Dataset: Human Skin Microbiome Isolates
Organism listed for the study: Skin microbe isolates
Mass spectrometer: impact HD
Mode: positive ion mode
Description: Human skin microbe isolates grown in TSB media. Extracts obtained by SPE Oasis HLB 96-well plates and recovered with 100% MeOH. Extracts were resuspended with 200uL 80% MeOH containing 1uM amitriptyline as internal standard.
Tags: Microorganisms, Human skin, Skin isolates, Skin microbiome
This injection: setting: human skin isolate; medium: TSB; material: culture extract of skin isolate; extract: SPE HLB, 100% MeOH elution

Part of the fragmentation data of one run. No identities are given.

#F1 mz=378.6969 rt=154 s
mz | height
70.030 | 221
84.048 | 284
110.042 | 760
120.053 | 183
129.075 | 822
166.038 | 400
176.097 | 106
209.074 | 114
221.122 | 103
223.138 | 190
226.102 | 162
234.107 | 225
235.104 | 155
244.113 | 131
251.135 | 436
263.124 | 999
264.128 | 168
339.193 | 110

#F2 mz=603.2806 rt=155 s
mz | height
70.030 | 220
127.060 | 130
129.075 | 231
130.023 | 147
143.056 | 147
147.052 | 507
155.058 | 182
171.055 | 470
183.128 | 999
184.131 | 122
211.126 | 413
219.062 | 273
247.059 | 192
260.146 | 263
326.161 | 119
344.117 | 130
357.204 | 585
358.207 | 139

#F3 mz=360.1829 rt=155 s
mz | height
70.030 | 720
84.047 | 85
86.064 | 132
110.043 | 124
115.058 | 94
116.042 | 548
120.053 | 779
121.056 | 93
127.059 | 103
129.075 | 160
155.057 | 116
156.055 | 84
183.128 | 131
217.115 | 999
218.119 | 123
245.112 | 87
247.094 | 81
263.124 | 356

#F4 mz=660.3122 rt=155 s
mz | height
70.029 | 386
86.027 | 292
116.042 | 310
120.053 | 288
127.060 | 622
129.075 | 568
155.058 | 772
171.055 | 692
183.128 | 915
189.066 | 642
211.126 | 283
226.101 | 356
244.113 | 582
412.157 | 394
657.336 | 999
657.828 | 352
658.331 | 934
660.313 | 698

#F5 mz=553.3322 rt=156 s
mz | height
70.030 | 57
130.023 | 42
147.052 | 222
169.111 | 37
183.128 | 161
184.131 | 21
197.109 | 30
211.126 | 250
212.129 | 39
227.086 | 64
244.113 | 999
245.116 | 144
292.189 | 25
310.200 | 40
343.188 | 31
553.332 | 97

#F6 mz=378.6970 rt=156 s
mz | height
70.030 | 239
84.048 | 351
110.042 | 881
120.053 | 209
129.075 | 884
166.038 | 425
176.097 | 127
209.073 | 105
223.138 | 200
226.101 | 169
234.107 | 234
235.104 | 146
244.113 | 144
251.135 | 423
263.124 | 999
264.127 | 163
336.157 | 105
339.192 | 114

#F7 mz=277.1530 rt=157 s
mz | height
70.030 | 766
84.011 | 251
86.064 | 411
98.029 | 118
107.020 | 209
115.058 | 107
130.023 | 533
136.050 | 503
147.052 | 382
169.112 | 510
171.091 | 120
183.128 | 932
197.108 | 161
211.125 | 999
212.129 | 94
227.085 | 267
244.113 | 405
264.192 | 136

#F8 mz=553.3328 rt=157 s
mz | height
70.030 | 77
86.064 | 27
130.023 | 52
147.052 | 248
155.058 | 25
169.111 | 44
183.128 | 186
184.132 | 22
197.109 | 36
211.126 | 267
212.129 | 40
227.086 | 72
244.114 | 999
245.116 | 143
292.190 | 24
310.201 | 38
343.188 | 29
553.333 | 79

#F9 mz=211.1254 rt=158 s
mz | height
70.030 | 292
86.064 | 212
98.029 | 239
111.998 | 41
114.062 | 121
126.052 | 45
127.059 | 36
137.045 | 57
138.102 | 494
139.105 | 26
153.042 | 159
154.050 | 999
155.055 | 75
155.130 | 159
166.100 | 29
183.128 | 266
194.098 | 40
211.125 | 359

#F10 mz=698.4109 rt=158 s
mz | height
171.091 | 96
183.129 | 382
199.089 | 94
211.126 | 490
215.121 | 79
217.101 | 625
268.152 | 222
294.169 | 210
312.181 | 999
313.184 | 187
318.155 | 429
319.158 | 72
383.221 | 172
482.293 | 246
483.297 | 78
510.289 | 78
528.301 | 516
529.304 | 167

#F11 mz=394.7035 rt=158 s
mz | height
70.030 | 428
84.011 | 366
86.064 | 700
102.024 | 551
112.058 | 242
132.076 | 828
136.049 | 225
169.111 | 884
197.109 | 710
227.086 | 279
229.137 | 254
241.113 | 883
243.118 | 451
258.141 | 369
269.111 | 444
286.138 | 999
371.231 | 905
372.234 | 224

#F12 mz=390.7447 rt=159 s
mz | height
70.030 | 235
84.048 | 274
129.076 | 235
130.023 | 268
147.052 | 619
169.111 | 164
181.112 | 214
183.128 | 300
197.108 | 120
197.145 | 194
200.157 | 95
211.126 | 179
227.086 | 215
244.113 | 999
245.116 | 138
313.249 | 87
323.234 | 179
341.245 | 249

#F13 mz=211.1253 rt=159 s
mz | height
70.030 | 368
86.064 | 227
98.029 | 218
111.997 | 31
114.063 | 162
126.052 | 46
127.059 | 41
137.045 | 45
138.102 | 584
139.105 | 31
153.042 | 156
154.050 | 999
155.054 | 87
155.130 | 167
166.100 | 36
183.128 | 283
194.096 | 40
211.126 | 455

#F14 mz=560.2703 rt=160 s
mz | height
70.030 | 81
120.053 | 149
129.075 | 28
141.077 | 270
142.080 | 27
155.058 | 27
169.075 | 375
170.078 | 41
171.054 | 30
217.115 | 82
245.098 | 999
246.101 | 140
298.142 | 39
316.154 | 77
392.174 | 90
393.177 | 25
489.230 | 23
560.269 | 77

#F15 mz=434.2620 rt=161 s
mz | height
70.030 | 107
84.048 | 65
129.075 | 200
130.023 | 136
147.052 | 416
169.111 | 116
197.109 | 61
216.116 | 167
227.085 | 124
244.113 | 999
245.117 | 126
256.151 | 62
297.180 | 121
315.192 | 129
353.210 | 97
369.242 | 119
412.248 | 74
428.280 | 133

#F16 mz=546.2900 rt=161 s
mz | height
70.030 | 115
116.042 | 127
127.060 | 39
129.075 | 38
136.050 | 145
143.093 | 125
155.058 | 39
171.054 | 44
171.091 | 64
233.112 | 999
234.115 | 176
261.109 | 477
262.112 | 95
268.150 | 54
279.120 | 167
280.123 | 34
376.178 | 143
377.181 | 43

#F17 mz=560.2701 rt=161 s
mz | height
70.030 | 107
86.064 | 33
120.053 | 174
127.059 | 28
129.076 | 50
141.077 | 265
155.058 | 40
169.075 | 403
170.078 | 41
171.054 | 44
183.128 | 56
217.115 | 82
245.098 | 999
246.100 | 145
298.142 | 39
316.154 | 76
392.174 | 81
560.269 | 73

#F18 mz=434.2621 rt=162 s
mz | height
70.030 | 242
84.048 | 180
129.076 | 809
130.023 | 116
147.052 | 441
169.075 | 115
169.111 | 117
216.116 | 183
227.086 | 137
244.113 | 999
245.115 | 137
247.095 | 233
297.179 | 110
302.138 | 421
311.159 | 124
315.191 | 143
369.241 | 113
428.281 | 131

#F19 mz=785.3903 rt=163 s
mz | height
70.030 | 232
127.059 | 383
129.076 | 376
155.058 | 615
171.054 | 560
189.068 | 365
201.086 | 286
226.101 | 367
229.085 | 532
240.118 | 225
244.114 | 280
286.126 | 250
342.176 | 256
416.207 | 480
417.209 | 712
597.270 | 322
710.357 | 395
785.391 | 999

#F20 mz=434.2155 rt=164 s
mz | height
70.030 | 228
84.048 | 121
110.042 | 552
120.053 | 163
129.076 | 634
166.039 | 99
176.097 | 157
207.131 | 80
217.116 | 84
226.101 | 127
244.113 | 88
251.135 | 122
263.124 | 999
264.128 | 189
289.146 | 88
337.140 | 106
355.152 | 91
434.216 | 131

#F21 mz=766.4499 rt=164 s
mz | height
129.076 | 545
155.058 | 268
169.111 | 308
171.055 | 151
197.109 | 312
226.101 | 171
268.151 | 235
286.163 | 171
399.253 | 351
422.233 | 140
479.258 | 148
493.273 | 159
511.285 | 204
564.313 | 249
568.307 | 287
635.351 | 153
764.434 | 983
766.448 | 999

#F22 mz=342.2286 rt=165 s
mz | height
70.030 | 390
84.048 | 91
86.064 | 576
87.067 | 36
98.028 | 49
110.042 | 89
120.053 | 95
129.076 | 96
130.039 | 51
132.076 | 42
136.050 | 48
183.129 | 234
187.123 | 29
199.160 | 95
211.126 | 41
229.137 | 999
230.143 | 87
231.152 | 47

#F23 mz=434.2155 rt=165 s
mz | height
70.030 | 211
84.048 | 128
110.042 | 535
120.053 | 152
129.076 | 542
166.039 | 117
176.097 | 134
207.131 | 94
226.102 | 124
235.104 | 76
244.113 | 85
251.135 | 151
263.125 | 999
264.128 | 187
289.145 | 79
337.141 | 97
355.152 | 120
434.215 | 133

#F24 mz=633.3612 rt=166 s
mz | height
70.030 | 153
86.064 | 196
129.076 | 167
130.023 | 135
136.050 | 201
147.052 | 580
157.110 | 114
169.111 | 205
171.054 | 127
183.129 | 999
184.132 | 125
197.109 | 178
211.126 | 526
249.145 | 203
260.146 | 291
357.204 | 806
358.207 | 184
399.253 | 128

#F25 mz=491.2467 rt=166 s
mz | height
70.030 | 421
86.064 | 135
116.042 | 220
120.053 | 129
129.075 | 138
136.050 | 417
166.064 | 107
169.111 | 101
181.076 | 99
183.128 | 480
201.104 | 211
211.125 | 434
229.138 | 98
233.112 | 515
261.109 | 268
263.124 | 999
264.128 | 209
279.121 | 197

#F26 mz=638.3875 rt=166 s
mz | height
70.030 | 295
86.064 | 379
129.075 | 440
133.034 | 297
155.058 | 245
157.110 | 371
169.111 | 915
171.054 | 280
197.109 | 718
240.118 | 404
268.151 | 382
311.160 | 336
337.177 | 229
399.253 | 582
408.253 | 267
436.249 | 355
507.289 | 357
638.387 | 999

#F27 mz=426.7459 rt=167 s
mz | height
70.030 | 381
120.053 | 222
147.088 | 147
155.058 | 675
169.111 | 303
183.128 | 800
197.109 | 236
211.126 | 566
215.121 | 198
217.116 | 999
218.119 | 158
240.155 | 176
244.150 | 726
245.113 | 188
252.119 | 319
337.213 | 754
338.217 | 165
365.210 | 345

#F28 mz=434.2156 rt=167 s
mz | height
70.030 | 254
84.048 | 156
110.042 | 553
120.053 | 194
129.076 | 536
141.077 | 104
166.038 | 134
169.075 | 136
176.096 | 127
207.132 | 106
217.117 | 103
223.138 | 92
226.101 | 118
251.134 | 161
263.124 | 999
264.127 | 161
355.152 | 124
434.216 | 96

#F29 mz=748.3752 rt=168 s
mz | height
129.076 | 154
143.057 | 197
155.058 | 142
171.054 | 403
189.067 | 419
217.116 | 383
245.113 | 599
263.124 | 147
302.123 | 593
359.147 | 184
360.183 | 370
376.161 | 135
389.177 | 252
463.226 | 123
491.229 | 151
633.308 | 199
739.366 | 137
748.372 | 999

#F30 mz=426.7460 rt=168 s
mz | height
70.030 | 436
116.042 | 177
120.053 | 226
155.058 | 663
169.111 | 535
183.128 | 999
197.109 | 391
211.126 | 865
215.121 | 162
217.116 | 927
240.154 | 172
244.150 | 656
245.113 | 178
252.119 | 304
310.201 | 185
337.213 | 664
338.216 | 158
365.210 | 304

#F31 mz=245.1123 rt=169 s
mz | height
70.030 | 167
98.029 | 62
103.024 | 73
105.040 | 21
111.998 | 35
120.053 | 545
121.056 | 28
125.044 | 34
126.051 | 41
131.023 | 24
137.045 | 32
148.051 | 38
153.042 | 157
154.050 | 999
155.053 | 54
172.090 | 192
217.116 | 81
245.113 | 69

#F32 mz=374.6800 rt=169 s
mz | height
70.030 | 291
84.048 | 379
104.023 | 90
116.042 | 999
120.053 | 843
121.057 | 83
129.075 | 337
181.112 | 229
215.104 | 114
217.115 | 251
240.118 | 363
241.104 | 91
245.112 | 80
258.130 | 211
301.175 | 324
355.189 | 102
371.166 | 255
372.156 | 77

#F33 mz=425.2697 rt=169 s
mz | height
70.030 | 611
86.064 | 126
116.042 | 144
120.053 | 347
127.060 | 205
129.075 | 185
147.088 | 203
155.058 | 999
169.111 | 480
183.128 | 960
197.108 | 202
211.126 | 487
217.116 | 641
240.154 | 183
244.149 | 473
252.119 | 266
337.213 | 454
365.209 | 160

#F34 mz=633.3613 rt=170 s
mz | height
70.030 | 130
86.064 | 205
182.060 | 140
183.128 | 953
211.126 | 999
212.129 | 151
242.134 | 222
247.092 | 171
292.117 | 755
293.102 | 667
310.128 | 563
324.218 | 150
339.193 | 591
340.194 | 138
452.281 | 242
520.274 | 497
521.276 | 173
633.361 | 731

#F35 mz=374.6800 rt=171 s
mz | height
70.030 | 280
84.048 | 361
104.023 | 145
116.042 | 999
120.053 | 773
121.056 | 105
129.076 | 340
181.112 | 246
215.104 | 134
217.115 | 265
240.118 | 342
241.103 | 82
245.113 | 88
258.130 | 199
301.175 | 304
355.188 | 94
371.167 | 230
372.159 | 83

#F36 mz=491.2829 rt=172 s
mz | height
70.030 | 196
116.042 | 43
120.053 | 36
129.076 | 55
130.023 | 20
136.050 | 523
137.053 | 58
147.052 | 47
169.112 | 26
183.128 | 48
226.138 | 23
227.086 | 35
229.138 | 999
230.141 | 159
235.128 | 155
236.131 | 33
244.113 | 71
426.229 | 28

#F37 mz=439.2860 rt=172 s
mz | height
70.030 | 230
84.048 | 51
86.064 | 85
98.029 | 75
126.028 | 90
129.076 | 120
136.050 | 34
169.111 | 174
183.128 | 219
195.093 | 61
197.109 | 99
211.126 | 131
229.138 | 999
230.141 | 149
263.124 | 118
326.161 | 90
326.197 | 634
327.200 | 138

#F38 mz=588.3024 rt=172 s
mz | height
70.030 | 151
120.053 | 110
166.064 | 334
167.067 | 40
169.111 | 999
170.114 | 119
181.076 | 185
197.109 | 700
198.112 | 97
199.088 | 39
209.074 | 224
263.125 | 876
264.128 | 175
326.160 | 489
327.164 | 109
374.163 | 87
392.174 | 77
588.302 | 122

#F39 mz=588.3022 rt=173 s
mz | height
70.030 | 188
120.053 | 136
166.064 | 338
167.066 | 44
169.111 | 999
170.115 | 127
181.076 | 193
197.109 | 694
198.112 | 90
209.074 | 223
263.125 | 866
264.128 | 163
298.165 | 42
326.161 | 462
327.164 | 101
374.163 | 75
392.174 | 62
588.301 | 118

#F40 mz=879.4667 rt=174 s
mz | height
129.076 | 68
166.064 | 87
169.112 | 100
197.109 | 138
263.125 | 265
292.153 | 51
326.161 | 536
327.164 | 91
392.174 | 73
439.286 | 74
488.283 | 56
489.231 | 95
588.303 | 330
589.314 | 134
617.330 | 286
618.333 | 103
751.371 | 60
879.466 | 999

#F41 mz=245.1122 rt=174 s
mz | height
70.030 | 146
98.029 | 178
103.024 | 87
111.998 | 29
120.053 | 779
121.057 | 45
125.044 | 27
126.052 | 32
131.023 | 26
137.045 | 32
148.051 | 23
153.042 | 129
154.050 | 999
155.053 | 50
172.090 | 177
217.115 | 69
245.113 | 74

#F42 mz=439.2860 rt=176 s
mz | height
70.030 | 362
86.064 | 181
98.029 | 83
126.028 | 89
129.076 | 142
169.111 | 161
183.128 | 700
184.131 | 70
195.093 | 63
197.109 | 101
211.126 | 293
229.138 | 999
230.141 | 152
263.124 | 98
272.122 | 68
326.162 | 65
326.197 | 593
327.200 | 123

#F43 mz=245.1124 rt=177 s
mz | height
70.030 | 170
91.023 | 23
98.029 | 223
103.024 | 108
105.040 | 21
111.997 | 22
120.053 | 920
121.057 | 52
125.043 | 20
126.052 | 36
131.022 | 29
137.045 | 40
153.042 | 155
154.050 | 999
155.053 | 49
172.090 | 189
217.116 | 56
245.113 | 78

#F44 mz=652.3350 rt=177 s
mz | height
70.030 | 105
86.064 | 42
129.075 | 39
136.050 | 204
155.058 | 36
171.054 | 45
183.128 | 255
211.125 | 353
212.127 | 60
233.112 | 150
261.109 | 98
279.121 | 999
280.124 | 177
374.198 | 129
442.192 | 109
443.195 | 37
539.247 | 40
652.334 | 148

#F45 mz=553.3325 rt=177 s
mz | height
70.030 | 62
86.064 | 43
120.053 | 31
126.028 | 41
129.075 | 28
141.077 | 28
155.094 | 49
183.092 | 46
183.128 | 30
195.093 | 44
200.120 | 278
201.122 | 37
228.117 | 73
229.138 | 880
230.141 | 134
325.176 | 32
326.197 | 999
327.199 | 224

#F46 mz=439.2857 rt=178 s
mz | height
70.030 | 209
86.064 | 67
98.029 | 29
116.042 | 59
126.028 | 30
183.128 | 681
184.132 | 91
211.126 | 380
212.129 | 58
229.138 | 999
230.141 | 146
324.217 | 33
326.197 | 143
327.200 | 33
342.228 | 22
439.286 | 21

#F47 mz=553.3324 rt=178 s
mz | height
70.030 | 71
86.064 | 50
120.053 | 32
126.028 | 46
129.075 | 38
136.050 | 28
141.077 | 34
155.094 | 53
183.092 | 49
183.129 | 31
195.094 | 51
200.120 | 273
201.122 | 37
228.117 | 71
229.138 | 948
230.141 | 129
326.197 | 999
327.200 | 211

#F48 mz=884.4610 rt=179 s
mz | height
127.060 | 178
129.075 | 173
155.058 | 246
171.054 | 360
183.128 | 175
189.066 | 295
211.127 | 195
226.102 | 217
229.084 | 179
229.138 | 279
244.114 | 390
326.196 | 205
439.286 | 228
516.283 | 268
544.278 | 212
710.359 | 242
882.469 | 223
884.463 | 999

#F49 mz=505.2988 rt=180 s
mz | height
70.030 | 364
120.053 | 236
129.076 | 155
136.050 | 999
147.088 | 179
155.058 | 592
183.129 | 493
217.116 | 511
229.138 | 868
230.141 | 144
233.112 | 202
240.155 | 150
244.150 | 639
245.113 | 170
252.119 | 266
261.109 | 151
337.214 | 598
365.210 | 292

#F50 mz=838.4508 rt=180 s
mz | height
155.058 | 156
171.054 | 79
183.129 | 162
217.115 | 91
230.097 | 352
245.113 | 149
252.120 | 151
337.214 | 687
338.217 | 135
365.210 | 742
366.213 | 152
577.297 | 101
581.344 | 92
594.324 | 999
595.327 | 332
609.339 | 271
610.343 | 102
838.450 | 754

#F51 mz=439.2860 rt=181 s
mz | height
70.030 | 281
86.064 | 139
98.029 | 51
116.042 | 163
126.028 | 46
183.128 | 999
184.132 | 143
211.126 | 645
212.129 | 97
229.138 | 632
230.141 | 93
324.217 | 59
326.197 | 146
327.199 | 32
439.286 | 28

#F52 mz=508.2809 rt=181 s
mz | height
70.030 | 221
120.053 | 164
136.050 | 634
147.088 | 100
155.058 | 246
183.128 | 254
217.116 | 412
226.138 | 108
229.138 | 999
230.141 | 179
233.112 | 208
244.150 | 485
245.113 | 160
249.144 | 124
252.119 | 152
261.109 | 188
337.213 | 430
365.210 | 273

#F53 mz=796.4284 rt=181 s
mz | height
136.050 | 95
183.129 | 409
211.126 | 283
242.134 | 90
247.093 | 68
249.145 | 150
277.141 | 141
292.117 | 400
293.102 | 387
294.105 | 69
310.128 | 498
311.131 | 92
339.193 | 576
340.195 | 120
374.199 | 89
520.274 | 999
521.277 | 333
796.426 | 65

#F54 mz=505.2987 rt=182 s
mz | height
70.030 | 403
120.053 | 259
127.060 | 166
129.075 | 190
136.050 | 999
147.088 | 151
155.058 | 596
183.128 | 429
211.089 | 170
217.116 | 447
226.138 | 165
229.138 | 852
233.112 | 198
244.150 | 540
245.112 | 164
252.119 | 228
337.213 | 490
365.209 | 211

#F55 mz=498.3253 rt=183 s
mz | height
70.030 | 68
86.064 | 56
127.060 | 503
128.063 | 42
155.058 | 999
156.061 | 100
183.128 | 84
185.144 | 31
211.126 | 32
229.138 | 28
231.153 | 38
240.155 | 195
241.158 | 35
250.139 | 32
268.151 | 260
269.154 | 52
339.229 | 77
367.225 | 38

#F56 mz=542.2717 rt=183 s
mz | height
70.030 | 236
84.048 | 131
120.053 | 133
129.076 | 172
136.050 | 184
155.058 | 115
166.064 | 100
169.111 | 337
197.109 | 160
200.120 | 104
215.121 | 154
217.116 | 130
226.138 | 191
263.125 | 999
264.128 | 192
326.161 | 115
341.172 | 103
405.174 | 128

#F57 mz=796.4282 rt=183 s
mz | height
155.057 | 396
169.111 | 347
171.055 | 349
183.128 | 794
189.067 | 261
211.127 | 682
244.113 | 347
249.145 | 270
254.135 | 438
292.117 | 524
293.101 | 478
310.129 | 524
326.197 | 315
339.193 | 708
339.227 | 287
341.173 | 313
520.273 | 999
521.269 | 551

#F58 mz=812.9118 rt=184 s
mz | height
70.030 | 137
129.076 | 94
166.064 | 142
169.111 | 93
171.054 | 116
189.067 | 113
197.109 | 118
211.125 | 97
244.114 | 195
263.125 | 999
264.128 | 175
326.160 | 106
341.171 | 113
405.173 | 97
442.192 | 109
681.843 | 106
682.346 | 91
812.911 | 721

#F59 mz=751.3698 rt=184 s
mz | height
70.030 | 129
136.050 | 202
166.064 | 301
169.112 | 286
197.109 | 325
209.074 | 161
233.112 | 390
261.109 | 580
263.125 | 863
264.128 | 146
326.161 | 652
342.172 | 140
360.183 | 306
392.174 | 137
461.235 | 215
489.230 | 999
490.234 | 323
751.368 | 795

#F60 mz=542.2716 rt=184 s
mz | height
70.030 | 323
84.048 | 126
120.053 | 183
129.075 | 214
136.050 | 193
155.057 | 127
166.064 | 115
169.111 | 324
183.128 | 123
197.109 | 178
200.120 | 114
215.121 | 217
217.115 | 165
226.138 | 191
263.125 | 999
264.128 | 171
326.161 | 121
405.174 | 120

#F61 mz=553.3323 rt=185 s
mz | height
70.030 | 113
86.064 | 69
126.027 | 50
136.050 | 104
155.058 | 54
155.094 | 56
183.091 | 47
183.128 | 111
200.120 | 256
211.126 | 68
228.117 | 64
229.138 | 987
230.141 | 125
263.124 | 129
326.196 | 999
327.200 | 229
337.213 | 47
360.183 | 95

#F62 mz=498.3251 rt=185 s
mz | height
70.030 | 382
84.048 | 142
86.064 | 284
110.042 | 218
116.043 | 149
120.053 | 632
127.060 | 585
129.075 | 388
136.049 | 289
155.058 | 999
156.057 | 151
169.112 | 181
173.106 | 202
183.129 | 446
211.125 | 195
229.138 | 239
240.156 | 200
268.152 | 295

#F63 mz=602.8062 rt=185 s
mz | height
70.030 | 283
86.064 | 240
136.050 | 734
155.058 | 227
159.090 | 370
183.129 | 878
187.087 | 214
211.126 | 960
217.116 | 307
242.134 | 233
244.150 | 241
245.114 | 226
279.121 | 999
337.214 | 222
339.193 | 294
342.175 | 253
365.209 | 228
392.210 | 411

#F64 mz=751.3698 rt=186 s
mz | height
70.030 | 166
136.050 | 274
166.064 | 359
169.111 | 358
197.109 | 384
209.074 | 185
233.112 | 398
261.109 | 595
263.124 | 999
264.127 | 167
326.161 | 650
342.172 | 150
360.183 | 330
392.174 | 143
461.234 | 225
489.231 | 958
490.234 | 310
751.368 | 751

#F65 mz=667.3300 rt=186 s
mz | height
70.030 | 233
116.042 | 825
167.059 | 234
185.072 | 477
211.126 | 201
217.116 | 723
226.102 | 208
226.138 | 486
227.086 | 999
233.079 | 587
245.111 | 468
261.076 | 254
326.161 | 220
389.211 | 174
441.228 | 166
537.283 | 235
537.785 | 184
633.338 | 188

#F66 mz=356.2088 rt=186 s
mz | height
70.029 | 58
84.012 | 356
84.047 | 32
86.064 | 999
87.067 | 54
110.043 | 22
120.052 | 37
129.039 | 481
129.075 | 42
130.041 | 38
132.075 | 284
153.078 | 27
169.111 | 110
183.128 | 22
197.108 | 928
198.111 | 103

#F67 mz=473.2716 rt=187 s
mz | height
70.030 | 290
86.064 | 83
120.053 | 209
129.075 | 56
155.058 | 46
169.111 | 45
183.128 | 197
211.126 | 65
217.115 | 424
218.119 | 72
229.138 | 999
230.141 | 150
245.112 | 116
263.125 | 168
279.157 | 51
360.183 | 60
376.214 | 86
473.270 | 51

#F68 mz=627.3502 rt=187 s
mz | height
70.030 | 267
120.053 | 242
155.058 | 850
183.128 | 458
211.126 | 210
217.115 | 483
229.138 | 999
240.155 | 210
245.113 | 312
252.120 | 256
286.164 | 370
337.214 | 598
365.210 | 439
383.221 | 851
384.224 | 207
484.288 | 392
512.284 | 353
627.349 | 650

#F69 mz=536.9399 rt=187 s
mz | height
70.030 | 218
84.048 | 155
120.053 | 137
129.076 | 240
136.050 | 140
166.064 | 99
169.111 | 273
181.076 | 64
197.109 | 129
217.116 | 130
226.138 | 232
240.118 | 113
245.113 | 114
263.125 | 999
264.128 | 184
326.160 | 115
371.167 | 76
389.178 | 164

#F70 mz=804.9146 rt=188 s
mz | height
84.048 | 54
129.076 | 107
166.064 | 118
169.111 | 53
209.075 | 56
226.138 | 81
240.118 | 84
263.125 | 999
264.128 | 175
326.160 | 76
389.178 | 175
392.175 | 58
588.301 | 78
633.311 | 78
673.845 | 59
674.346 | 59
714.383 | 55
804.914 | 728

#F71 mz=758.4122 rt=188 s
mz | height
70.030 | 48
171.054 | 43
199.088 | 106
217.115 | 214
227.086 | 309
229.102 | 72
245.112 | 150
247.114 | 53
268.151 | 103
302.159 | 134
326.161 | 46
344.172 | 999
345.175 | 188
387.232 | 45
491.247 | 75
588.301 | 296
589.305 | 120
758.410 | 64

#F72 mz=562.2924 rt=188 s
mz | height
70.030 | 128
120.053 | 177
129.076 | 69
166.064 | 122
169.111 | 67
197.109 | 58
206.099 | 70
209.074 | 67
217.116 | 102
226.138 | 161
245.113 | 69
263.125 | 999
264.128 | 206
326.160 | 112
373.215 | 97
389.211 | 65
536.285 | 181
537.287 | 72

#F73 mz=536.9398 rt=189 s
mz | height
70.030 | 238
84.048 | 180
120.053 | 144
129.076 | 295
136.050 | 165
166.064 | 114
169.111 | 283
181.076 | 79
197.109 | 141
217.116 | 150
226.138 | 255
240.118 | 131
245.113 | 121
263.125 | 999
264.128 | 180
326.160 | 123
371.167 | 78
389.178 | 172

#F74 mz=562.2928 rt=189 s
mz | height
70.030 | 135
120.053 | 194
129.075 | 78
166.064 | 104
169.111 | 70
197.109 | 65
206.099 | 98
209.073 | 64
217.116 | 115
226.138 | 164
229.138 | 61
245.112 | 65
263.124 | 999
264.128 | 185
326.160 | 115
373.215 | 94
536.284 | 189
537.288 | 67
